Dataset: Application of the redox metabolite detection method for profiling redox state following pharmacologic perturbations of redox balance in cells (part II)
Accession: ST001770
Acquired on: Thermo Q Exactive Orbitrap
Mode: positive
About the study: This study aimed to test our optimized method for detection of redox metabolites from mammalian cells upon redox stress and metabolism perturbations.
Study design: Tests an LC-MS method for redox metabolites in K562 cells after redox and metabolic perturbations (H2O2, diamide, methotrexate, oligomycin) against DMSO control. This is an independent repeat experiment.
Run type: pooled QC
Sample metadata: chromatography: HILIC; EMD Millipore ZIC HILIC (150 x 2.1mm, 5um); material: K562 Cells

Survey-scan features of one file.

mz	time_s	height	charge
386.206	853	7.2e5	1
158.092	853	4.3e5	-
116.070	853	1.9e5	-
176.116	855	7.6e5	1
130.097	855	2.5e5	-
185.127	858	2.9e5	-
175.111	858	2.9e5	-
175.128	860	2.1e5	-
124.087	862	6.9e5	-
128.953	871	6.0e5	-
128.953	884	5.8e5	-
128.953	914	6.3e5	-
146.165	925	9.2e6	1
74.096	925	3.0e6	-
118.086	925	2.4e6	-
128.953	925	5.8e5	-
130.159	925	4.7e5	-
118.086	943	2.1e6	-
128.953	950	6.0e5	-
124.087	952	6.5e5	-
118.086	967	2.3e6	-
128.953	967	5.8e5	-
124.087	969	5.7e5	-
128.953	991	5.7e5	-
128.953	1013	5.9e5	-
124.087	1015	5.4e5	-
118.086	1022	2.4e6	-
130.159	1022	4.2e5	-
128.953	1033	5.5e5	-
128.953	1039	5.6e5	-
124.087	1046	5.7e5	-
128.953	1052	6.2e5	-
146.165	1059	7.1e6	-
118.086	1061	2.0e6	-
146.165	1079	8.5e6	-
118.086	1079	2.3e6	-
128.953	1079	8.1e5	-
130.159	1079	3.4e5	-
128.953	1088	9.6e5	-
118.086	1090	2.0e6	-
